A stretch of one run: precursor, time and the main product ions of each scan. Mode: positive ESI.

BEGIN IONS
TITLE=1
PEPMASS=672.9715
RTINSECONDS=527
669.4235 100
669.9321 48
670.9642 45
99.0813 45
652.4366 40
670.4483 30
157.1235 24
333.1788 22
671.4483 21
233.1716 19
365.1494 18
206.1351 16
669.6332 15
215.1632 15
196.1009 14
117.0802 13
501.9612 13
145.0858 12
421.8447 12
205.0699 12
283.2248 12
652.9285 11
END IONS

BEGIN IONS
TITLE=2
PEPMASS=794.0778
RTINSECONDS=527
233.1752 100
175.1341 97
117.0903 94
115.0757 43
108.0852 35
262.2003 29
365.1333 29
101.0943 25
204.1512 23
99.0788 19
407.2997 19
118.0939 17
320.2350 17
367.2679 17
291.2285 16
87.0434 15
157.1214 15
231.1552 14
263.2091 13
791.5257 13
234.1769 12
291.7217 12
END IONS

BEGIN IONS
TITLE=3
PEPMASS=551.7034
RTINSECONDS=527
551.7056 100
299.3492 18
549.4882 16
282.2769 15
87.0437 11
296.2564 10
286.8689 9
280.2390 8
511.4002 8
149.1304 7
184.8674 7
137.1255 7
236.1719 7
136.1201 6
284.8224 6
298.3476 6
297.2647 6
153.1328 6
535.5331 6
537.2871 6
191.9725 6
296.2268 6
END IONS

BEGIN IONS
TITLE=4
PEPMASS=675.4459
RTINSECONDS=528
675.4481 100
365.1356 71
337.1041 58
672.9713 34
673.4822 20
157.1232 12
206.1403 8
264.1801 8
99.0788 8
366.1366 7
87.0430 7
672.4454 6
159.1461 6
117.0902 5
338.1101 5
264.1467 5
652.9393 4
137.1166 4
380.2742 4
672.5139 4
81.0303 4
673.9222 4
END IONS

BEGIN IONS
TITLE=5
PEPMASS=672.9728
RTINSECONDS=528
672.9687 100
669.4282 91
669.9446 67
670.9531 67
157.1247 60
337.1042 51
669.6113 46
670.4378 33
671.4611 28
670.4948 28
81.0317 24
652.4476 24
175.1336 23
637.0185 20
653.4449 19
203.1278 19
206.1387 17
226.1139 17
191.1073 17
124.0820 16
669.6616 16
411.3651 15
END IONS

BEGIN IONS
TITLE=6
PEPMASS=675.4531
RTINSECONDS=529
675.4522 100
365.1342 69
337.1064 38
673.4666 20
672.9689 18
87.0428 10
99.0834 7
631.4114 5
672.4528 5
235.1600 5
338.0800 5
537.4771 4
162.9019 3
157.1243 3
653.4540 3
375.2213 3
493.6632 3
639.0217 3
366.1480 3
673.6135 3
END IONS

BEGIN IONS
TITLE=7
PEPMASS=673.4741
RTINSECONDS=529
669.9310 100
673.4710 82
157.1234 48
365.1323 45
337.1068 38
290.7291 37
87.0445 36
670.4401 34
177.1200 30
99.0788 25
652.9592 22
619.8459 22
671.1283 22
429.2747 21
338.1013 20
483.3973 20
670.9497 20
670.2054 19
206.8759 18
333.7078 18
653.4601 18
206.1394 17
END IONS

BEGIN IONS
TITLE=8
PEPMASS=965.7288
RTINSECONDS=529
965.7244 100
309.2792 29
961.7806 17
337.1042 15
310.2849 12
334.0179 10
962.7203 8
963.7272 7
365.1418 7
963.6717 7
526.7130 7
845.0783 6
698.9271 6
175.9826 6
267.1675 6
962.6601 6
794.5075 6
794.9480 6
81.0717 5
184.8952 5
151.1115 5
366.1299 5
END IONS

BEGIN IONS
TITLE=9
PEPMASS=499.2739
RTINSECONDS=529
499.2719 100
284.8105 22
213.1502 21
496.3508 20
162.9101 16
497.3803 16
154.0371 13
285.8198 11
430.0981 11
262.8426 10
235.1572 9
481.2598 9
154.1270 9
458.9156 9
487.8479 8
329.1602 8
371.1614 8
376.1924 8
261.1091 8
419.4415 7
455.3407 7
286.8124 7
END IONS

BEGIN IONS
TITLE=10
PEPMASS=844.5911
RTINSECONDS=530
844.5879 100
365.1385 89
337.1025 33
807.9964 32
366.1354 26
841.2287 25
841.2695 20
117.0936 18
842.1147 17
841.0293 15
841.5748 14
81.0717 13
842.9150 13
76.0766 12
840.8810 12
841.4352 12
841.9120 11
228.9090 11
684.7597 10
157.1029 10
563.3855 10
406.7867 10
END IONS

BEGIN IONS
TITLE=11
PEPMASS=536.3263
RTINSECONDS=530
282.2777 100
299.3098 37
499.2825 23
477.2889 22
309.1127 19
283.2790 17
365.1699 17
244.1639 12
138.1841 11
421.2353 9
478.3007 9
533.3577 9
249.9871 8
125.0226 8
198.8659 7
181.0008 7
148.8938 7
117.0870 7
158.1277 6
189.0717 6
210.1231 6
515.3629 6
END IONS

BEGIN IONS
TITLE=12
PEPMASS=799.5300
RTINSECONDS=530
799.5317 100
795.5266 44
795.5642 42
87.0441 40
117.0891 33
745.1699 33
447.2927 32
621.4162 29
505.3267 28
184.0717 27
115.0768 26
365.1417 24
233.1727 24
175.1326 23
797.5403 22
236.1561 20
337.0896 19
186.1152 16
797.0557 16
321.2478 16
337.1097 16
633.4989 16
END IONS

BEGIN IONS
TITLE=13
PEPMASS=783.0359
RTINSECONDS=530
783.0354 100
87.0431 36
762.5062 30
780.5392 28
763.0142 26
781.0584 23
779.5145 17
81.0307 13
261.1692 12
699.4596 12
533.3355 11
779.6334 11
200.1216 11
341.1530 11
762.5622 11
389.2497 10
779.5803 10
234.1957 10
761.5242 10
184.0695 9
316.1991 9
145.0871 9
END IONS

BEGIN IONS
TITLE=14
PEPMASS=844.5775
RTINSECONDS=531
844.5839 100
365.1384 33
337.1072 21
366.1370 12
842.0997 10
841.2255 8
842.6262 8
233.1723 8
841.9186 8
841.5779 7
808.0135 7
87.0431 6
371.2458 6
543.3948 6
834.5978 6
757.4890 5
229.1481 5
429.2886 5
815.0442 5
763.5020 5
816.0844 5
840.8875 5
END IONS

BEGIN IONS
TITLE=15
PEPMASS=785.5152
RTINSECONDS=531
785.5138 100
783.0372 38
783.5405 36
87.0444 15
117.0901 5
229.1426 5
203.1245 3
733.4843 3
762.5076 3
233.1763 3
782.9498 3
429.2860 3
366.1382 3
762.9886 3
81.0305 3
718.4690 2
200.1193 2
341.2025 2
215.1468 2
781.5847 2
782.5638 2
552.3073 2
END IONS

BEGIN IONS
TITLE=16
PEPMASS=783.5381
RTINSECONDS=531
87.0440 100
783.5364 80
762.5138 40
780.5612 25
763.0232 20
145.0853 20
763.5189 17
233.1787 15
203.1306 14
101.0995 13
229.1435 12
365.1359 12
781.5679 11
117.0903 11
740.5151 11
157.1202 10
175.1315 10
719.1915 10
284.7076 9
533.3266 9
88.0477 9
706.4965 9
END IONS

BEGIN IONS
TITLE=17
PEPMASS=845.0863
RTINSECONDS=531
845.0851 100
842.6094 17
842.1109 14
365.1355 10
843.1045 9
807.9995 8
337.1064 7
841.5782 7
117.0902 6
843.5771 6
175.1341 5
841.0941 5
841.9321 5
366.1404 4
291.2198 4
99.0793 4
101.0945 4
115.0717 4
677.4095 4
757.0007 4
233.1735 3
841.2267 3
END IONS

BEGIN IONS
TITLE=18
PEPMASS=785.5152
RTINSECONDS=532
785.5149 100
783.5396 30
783.0363 25
87.0436 18
763.0202 3
762.5101 3
258.1668 3
763.5131 2
200.1246 2
117.0926 2
782.9665 2
783.4348 2
157.1217 2
733.9924 2
203.1268 2
766.5079 2
782.5700 1
81.0294 1
99.0777 1
783.6258 1
782.6407 1
764.0303 1
END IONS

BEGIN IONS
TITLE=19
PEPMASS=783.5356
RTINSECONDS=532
783.5385 100
87.0443 71
763.5097 23
145.0846 18
762.5200 17
763.0129 17
99.0823 13
780.5488 13
203.1301 11
229.1474 11
781.5534 11
740.5198 8
779.5202 8
200.1180 8
781.6575 8
734.0009 7
711.4834 7
204.1308 6
573.3816 6
234.1698 6
386.7646 6
241.1010 6
END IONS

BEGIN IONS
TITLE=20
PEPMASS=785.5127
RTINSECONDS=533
785.5143 100
783.5410 33
783.0372 31
87.0442 13
762.5161 5
763.0161 5
258.1649 3
200.1236 3
203.1254 3
782.0544 2
229.1470 2
417.2387 2
783.8627 2
287.1869 2
740.0070 2
782.4808 1
184.0734 1
365.1401 1
117.0919 1
END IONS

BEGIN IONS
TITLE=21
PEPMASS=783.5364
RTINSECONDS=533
783.5370 100
87.0428 89
763.0135 35
762.5143 28
780.5684 24
763.5143 16
781.0579 15
229.1436 13
233.1727 11
781.5553 10
733.9787 10
258.1637 9
184.0714 9
748.4986 9
573.3795 8
649.4116 8
200.1209 8
374.2530 8
287.1725 8
203.1301 8
341.2011 7
343.2636 7
END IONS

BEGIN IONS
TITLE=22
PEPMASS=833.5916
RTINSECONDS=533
117.0902 100
233.1749 79
175.1324 74
244.1679 55
186.1260 39
215.1462 32
360.2497 23
176.1417 20
81.0312 18
291.2180 16
273.1903 14
299.7310 14
389.2407 13
447.3160 13
255.1566 13
337.1021 13
99.0831 12
118.0957 12
302.2104 12
173.1178 11
101.0930 10
349.2719 10
END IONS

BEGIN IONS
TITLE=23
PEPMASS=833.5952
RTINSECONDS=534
117.0901 100
175.1333 65
215.1444 39
233.1751 39
186.1221 37
273.1867 36
302.2080 23
291.2172 21
244.1648 19
176.1349 13
101.0953 12
331.2269 12
99.0804 11
115.0764 10
157.1261 10
337.1049 9
833.5866 9
505.3331 9
118.0927 9
81.0304 8
313.1971 8
621.4315 8
END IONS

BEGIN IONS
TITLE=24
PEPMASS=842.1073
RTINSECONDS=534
842.1065 100
175.1343 27
337.1057 25
233.1716 15
447.2912 12
117.0913 12
365.1342 11
621.4332 10
302.2045 10
186.1250 10
619.3999 8
563.3847 8
371.9360 8
839.6236 7
505.3495 7
839.5702 7
840.1279 7
839.9444 7
834.0786 6
839.2440 6
190.9018 6
833.6049 6
END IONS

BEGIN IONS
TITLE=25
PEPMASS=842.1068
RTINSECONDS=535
842.1070 100
117.0907 22
186.1243 21
273.1865 15
175.1330 14
233.1771 13
839.5806 10
839.6494 9
365.1374 9
81.0313 8
834.0878 8
563.3689 7
840.1334 7
839.9198 7
834.6052 7
244.1657 7
505.3322 7
215.1477 6
371.2497 6
302.7096 6
389.2575 5
101.0972 5
END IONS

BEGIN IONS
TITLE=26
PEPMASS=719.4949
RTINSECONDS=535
719.4952 100
717.0138 18
157.1234 11
717.5337 10
717.4933 8
117.0900 6
563.3932 5
264.1767 5
625.4796 5
87.0440 4
81.0315 4
175.1351 4
306.8719 3
715.5797 3
337.1075 3
716.5200 3
229.1141 3
716.4446 3
165.1342 3
262.1934 3
463.3589 3
546.3677 3
END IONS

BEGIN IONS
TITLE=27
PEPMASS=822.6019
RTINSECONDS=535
117.0920 100
233.1742 89
175.1339 64
262.1930 53
204.1542 48
337.1006 32
291.2194 30
166.1304 29
764.1877 20
87.0423 18
118.0973 17
195.1475 16
764.5248 15
157.1198 14
349.2513 14
383.9235 14
101.0703 13
99.0793 13
292.2261 13
233.2086 11
166.9450 11
221.0837 11
END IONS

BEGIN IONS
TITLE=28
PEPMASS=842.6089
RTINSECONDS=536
842.6079 100
117.0920 49
175.1332 34
563.3725 27
679.4637 21
839.6254 20
505.3265 19
841.1046 16
233.1750 16
313.1970 14
737.4940 14
337.1031 14
186.1245 13
621.4130 13
840.9053 13
115.0747 12
389.2449 12
834.0887 12
99.0822 11
291.2184 10
418.2980 10
387.2348 9
END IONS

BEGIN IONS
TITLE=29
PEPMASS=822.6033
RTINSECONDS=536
117.0904 100
175.1334 85
233.1760 64
291.2130 48
115.0750 27
262.1970 27
87.0437 26
407.3065 19
320.2419 16
99.0816 16
108.0863 14
157.1242 12
263.2038 10
787.5479 9
221.0628 9
349.2663 9
309.2360 9
232.1741 8
101.0951 8
639.4725 8
737.5115 7
820.5419 7
END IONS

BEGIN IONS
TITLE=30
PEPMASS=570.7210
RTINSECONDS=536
570.7204 100
567.5723 38
568.5576 14
117.0873 13
283.2839 10
310.3326 9
311.3184 8
282.2804 7
233.1791 7
312.3149 6
267.1792 6
527.9914 6
291.2153 5
365.1419 5
467.3200 5
87.0463 5
173.1247 5
284.2959 5
329.3477 5
437.7396 5
521.0988 5
272.1554 5
END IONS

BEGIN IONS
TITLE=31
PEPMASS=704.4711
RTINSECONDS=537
704.4697 100
365.1368 59
701.9875 31
702.5020 15
81.0313 15
157.1206 15
87.0434 12
365.0806 9
200.1227 7
115.0765 6
175.1377 5
233.1741 5
206.1477 5
215.1636 5
681.9747 5
701.5577 5
366.1425 5
366.2097 4
649.5292 4
100.0803 4
216.1749 4
702.9486 4
END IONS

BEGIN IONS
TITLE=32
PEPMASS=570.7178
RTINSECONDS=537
570.7188 100
311.3104 20
282.2801 16
283.2852 14
117.0913 11
186.1213 10
568.5782 9
567.5663 9
284.2873 6
312.3162 6
351.2246 6
175.1326 5
244.1683 5
309.3314 4
203.0620 4
139.0788 4
418.7957 4
568.5266 4
568.3701 4
215.1431 4
133.0911 4
310.3217 4
END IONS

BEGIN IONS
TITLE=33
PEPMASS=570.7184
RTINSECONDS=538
570.7186 100
567.5769 37
283.2828 24
311.3184 23
284.2906 14
312.3228 12
568.5744 11
244.1607 10
310.3220 9
294.3080 7
285.2935 7
389.2419 7
525.3961 7
99.0805 6
282.2858 6
505.3334 5
186.1322 5
359.1958 5
563.7269 5
419.4930 5
421.7806 5
524.8729 5
END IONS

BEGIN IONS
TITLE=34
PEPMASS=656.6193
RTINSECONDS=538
656.6155 100
282.2799 60
638.6085 43
639.6210 30
338.1090 29
337.1026 28
283.2838 20
264.2661 18
300.2909 18
653.7785 17
524.3562 16
265.2594 15
87.0459 14
225.1617 12
337.2360 12
496.8288 12
339.1086 11
278.9335 11
459.1616 11
563.3815 11
653.5169 11
289.1755 10
END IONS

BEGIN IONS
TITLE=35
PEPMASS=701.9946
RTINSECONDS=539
701.9920 100
365.1341 76
698.9548 70
698.4496 50
699.4816 42
337.1089 32
206.1351 27
699.9941 23
700.4777 17
235.1562 17
668.8136 15
372.1008 14
400.2769 14
416.3047 14
99.0823 14
660.4438 14
699.5511 14
432.7419 14
328.2947 13
653.8226 13
417.3116 13
698.2285 13
END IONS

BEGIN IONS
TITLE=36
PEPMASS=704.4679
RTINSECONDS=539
704.4706 100
365.1335 48
702.4942 26
366.1380 14
701.9892 10
293.1985 9
184.0718 8
437.2742 7
535.5097 7
157.1252 6
112.1308 5
488.3380 5
140.0668 5
367.1313 5
282.1924 5
331.2300 5
337.1185 5
416.3251 4
551.1908 4
677.3737 4
384.3122 4
101.0954 4
END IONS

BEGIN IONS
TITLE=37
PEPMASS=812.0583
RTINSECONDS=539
812.0573 100
87.0443 69
337.0989 31
203.1282 26
526.2527 25
587.5485 25
808.5391 20
809.5651 20
792.0479 17
145.0845 17
809.4621 16
195.7952 15
338.1130 15
704.9673 15
810.5184 15
136.1013 14
552.5095 14
75.0431 14
198.1257 14
131.0376 13
454.3723 13
615.5430 13
END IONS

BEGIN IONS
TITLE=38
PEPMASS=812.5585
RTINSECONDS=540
812.5563 100
87.0444 89
792.0311 82
809.5817 55
791.5451 48
810.5723 39
810.0900 30
117.0932 24
337.1085 20
792.5370 17
762.5247 17
341.1945 17
145.0891 16
338.1081 14
349.2540 14
719.5018 14
763.8290 14
272.1687 13
429.2728 13
137.1026 12
381.2782 12
707.4589 11
END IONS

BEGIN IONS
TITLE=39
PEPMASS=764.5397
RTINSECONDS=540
87.0437 100
762.8654 92
101.0734 77
175.1348 73
762.5373 72
99.0803 64
117.0903 63
233.1754 54
101.0962 47
762.1932 45
466.3030 44
761.8829 44
363.9167 38
273.1878 35
503.3158 33
687.1458 33
464.2835 32
456.8242 32
761.8306 30
438.2959 29
612.4227 29
157.1182 28
END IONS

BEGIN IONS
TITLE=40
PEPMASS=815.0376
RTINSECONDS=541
815.0375 100
812.5583 25
813.0662 24
812.0543 21
87.0445 16
792.0457 7
791.5428 7
337.1046 6
762.5035 3
200.1261 3
101.0946 3
792.5297 3
811.8789 3
137.1108 2
591.3887 2
244.1700 2
587.5425 2
763.0126 2
811.9554 2
296.0228 2
81.0297 2
117.0899 2
END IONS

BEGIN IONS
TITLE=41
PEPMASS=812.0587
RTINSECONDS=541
812.0587 100
87.0431 65
791.5336 42
792.0343 41
809.5778 37
337.1026 27
117.0913 20
810.0732 19
587.5527 16
792.5234 16
203.1282 13
793.0373 13
762.9893 13
596.3828 12
743.9438 11
235.1675 11
261.1642 11
768.5757 10
734.4726 10
810.1959 10
507.1166 9
285.2303 9
END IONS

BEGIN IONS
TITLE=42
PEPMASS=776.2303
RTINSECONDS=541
371.1003 100
355.0708 96
299.0594 71
359.0279 47
445.1194 36
225.0445 32
215.1456 32
167.0595 26
223.0614 26
356.0665 26
300.0650 25
373.0996 23
774.5364 23
101.0674 21
285.0103 20
429.0900 20
117.0908 18
149.0444 18
298.0807 18
430.0825 18
81.0327 18
372.0990 18
END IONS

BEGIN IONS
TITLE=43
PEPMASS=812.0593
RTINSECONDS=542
812.0618 100
87.0436 59
791.5287 52
810.0820 36
809.5880 35
792.0410 29
763.0077 23
768.5144 19
792.5470 18
261.1714 15
145.0909 13
262.2553 12
808.0366 10
203.1295 10
762.5037 10
338.1195 9
287.1880 9
393.7320 9
389.2824 9
742.5416 8
256.1274 8
197.1130 7
END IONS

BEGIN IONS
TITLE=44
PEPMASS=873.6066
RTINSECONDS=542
873.6049 100
871.6265 21
117.0925 12
871.1193 9
81.0334 5
233.1722 5
588.5617 5
337.1112 4
871.5046 4
467.3048 4
821.4537 4
525.8386 4
182.1752 4
643.4487 4
870.1108 4
135.1232 4
155.1820 4
357.8576 4
291.2129 4
758.5300 4
786.0397 4
561.4194 3
END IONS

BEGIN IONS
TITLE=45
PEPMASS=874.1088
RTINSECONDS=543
874.1021 100
872.1298 23
871.1294 23
871.6233 19
872.5878 18
871.5731 11
117.0919 9
175.1357 8
186.1258 7
233.1734 7
787.0299 6
871.8848 4
593.2749 4
166.1301 4
764.5298 4
244.1646 4
316.2179 4
737.5190 4
612.4042 4
533.2458 3
708.6543 3
380.2388 3
END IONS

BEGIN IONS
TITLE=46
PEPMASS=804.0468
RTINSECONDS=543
87.0445 100
203.1266 26
258.1618 23
229.1452 21
200.1217 18
81.0298 15
117.0891 12
101.0972 11
145.0812 9
99.0821 8
417.2467 7
255.1532 7
802.5284 7
371.2385 6
207.1996 6
365.1324 6
88.0502 6
292.2145 6
326.2214 6
461.3037 6
603.4153 6
635.4999 6
END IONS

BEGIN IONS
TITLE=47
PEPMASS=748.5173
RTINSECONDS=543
748.5140 100
745.1801 25
746.0276 16
117.0909 14
175.1342 12
746.5250 12
157.1211 12
99.0794 12
233.1767 11
186.1271 10
744.8392 10
745.5213 10
137.1068 10
311.8861 9
253.8491 8
317.8961 8
744.4844 8
349.2699 8
447.3155 7
505.3371 7
203.1335 6
360.2431 6
END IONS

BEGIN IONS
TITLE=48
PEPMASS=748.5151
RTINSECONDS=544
748.5155 100
175.1312 12
117.0907 12
351.2151 12
746.6259 11
745.1801 11
746.5442 10
108.0858 10
744.8362 9
87.0445 9
99.0806 9
745.5097 9
746.0386 8
157.1190 7
101.0701 6
101.0943 6
745.6128 6
744.8871 6
81.0316 5
463.3629 5
264.1880 5
447.2946 5
END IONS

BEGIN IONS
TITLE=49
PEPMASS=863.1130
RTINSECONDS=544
117.0908 100
175.1328 92
244.1662 53
215.1436 49
186.1249 29
233.1763 29
99.0798 28
302.2068 25
273.1895 19
245.1762 17
284.8102 15
505.3276 14
861.2532 14
331.2300 13
298.8903 13
313.2098 13
445.2806 12
293.2191 12
169.0831 12
302.7119 12
177.1206 11
293.7207 11
END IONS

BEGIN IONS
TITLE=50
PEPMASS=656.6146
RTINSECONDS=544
656.6185 100
638.6042 79
282.2812 45
264.2708 35
654.4456 19
639.6064 19
653.4428 16
654.0939 15
283.2844 14
620.5875 14
265.2520 12
175.1315 12
266.2797 12
337.0982 12
300.2856 11
640.5939 11
81.0352 11
243.1773 10
283.1961 10
252.2734 9
338.1217 9
387.2399 9
END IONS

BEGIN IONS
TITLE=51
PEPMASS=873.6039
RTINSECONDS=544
873.6047 100
871.6329 20
871.1200 18
117.0913 6
175.1319 4
291.2133 3
870.6002 2
273.1826 2
244.1638 2
525.3488 2
853.5808 2
594.2878 2
157.1050 2
467.3092 2
795.5512 1
389.2422 1
863.1227 1
337.1057 1
786.0264 1
524.3433 1
764.1824 1
870.9803 1
END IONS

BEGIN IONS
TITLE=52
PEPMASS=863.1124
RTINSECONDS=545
117.0911 100
175.1329 68
186.1246 46
244.1608 40
101.0974 29
81.0325 23
302.2172 23
115.0729 20
233.1702 20
273.1870 19
389.2635 18
604.4141 17
360.2418 15
447.2966 15
621.4237 15
234.1849 14
100.0839 12
332.6555 12
320.7473 12
505.3254 12
861.5905 11
87.0462 11
END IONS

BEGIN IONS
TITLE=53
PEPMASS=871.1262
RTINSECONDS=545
871.1276 100
117.0915 34
175.1310 26
207.1254 26
273.1863 23
593.2924 18
447.2906 17
371.2413 17
302.2123 15
867.5249 15
215.1398 14
737.4954 14
563.3768 14
795.5601 13
860.1509 13
583.3992 12
732.6381 12
497.8669 11
853.5570 11
186.1305 11
786.0062 11
233.1779 10
END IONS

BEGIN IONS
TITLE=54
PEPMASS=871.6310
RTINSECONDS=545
871.6274 100
117.0916 47
175.1315 26
870.1301 25
505.3318 25
389.2589 24
679.4606 24
447.3014 17
365.1375 17
233.1730 16
371.2340 15
157.1025 14
868.6578 14
621.4219 13
337.0995 13
157.1244 12
593.2771 11
81.0320 11
853.5877 11
787.0430 11
786.5264 10
854.6248 10
END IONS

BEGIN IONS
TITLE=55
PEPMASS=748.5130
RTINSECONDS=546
748.5135 100
117.0915 17
108.0864 15
175.1340 12
745.1799 10
746.5427 10
746.0411 9
157.1213 8
679.4728 7
745.8408 6
118.0946 6
233.1794 6
166.1279 6
317.8932 6
81.0304 6
745.6196 6
203.1286 5
206.1451 5
235.1578 5
258.1654 5
291.1959 5
744.4954 5
END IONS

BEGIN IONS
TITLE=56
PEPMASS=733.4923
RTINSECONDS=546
733.4907 100
731.0114 39
157.1211 31
731.5201 26
206.1402 16
99.0776 15
215.1645 10
257.7277 9
117.0914 8
264.1804 8
710.4965 8
81.0300 8
175.1357 7
166.1319 7
235.1584 7
87.0431 7
258.1812 6
337.1056 6
233.1720 5
255.1569 5
699.0006 5
177.1183 5
END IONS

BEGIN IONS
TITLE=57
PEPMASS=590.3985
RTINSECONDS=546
587.5517 100
588.5522 48
590.3995 44
215.1447 7
186.1276 4
END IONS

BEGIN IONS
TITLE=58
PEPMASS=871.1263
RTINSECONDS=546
871.1227 100
117.0923 34
175.1337 30
505.3344 13
447.2914 11
868.6414 11
365.1389 9
331.2101 9
99.0785 8
207.1279 7
863.1259 7
679.4597 7
215.1454 6
563.3744 6
853.5895 6
796.5488 6
869.1530 5
389.2528 5
735.5198 5
854.5845 5
869.2266 5
176.1389 5
END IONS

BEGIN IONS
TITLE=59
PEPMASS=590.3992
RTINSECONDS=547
590.4015 100
587.5480 92
588.5513 49
267.1779 9
117.0906 8
175.1352 7
310.3111 6
215.1472 5
563.3809 4
587.4354 4
END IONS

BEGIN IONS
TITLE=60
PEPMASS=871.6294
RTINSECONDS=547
871.6252 100
117.0895 35
175.1329 28
233.1748 21
389.2503 18
621.4338 18
870.1132 17
447.2926 16
563.3782 15
157.1053 14
313.2040 14
337.1083 12
869.6387 12
679.4402 11
737.4979 10
853.5788 10
868.7233 10
505.3369 9
868.6298 9
302.2090 8
270.7065 8
438.2877 8
END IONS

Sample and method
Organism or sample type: Homo sapiens
Instrument: maXis
Study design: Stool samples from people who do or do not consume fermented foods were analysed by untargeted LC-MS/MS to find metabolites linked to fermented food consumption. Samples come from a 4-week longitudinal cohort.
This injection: material: feces
Dataset: Danone fermentation study
Accession: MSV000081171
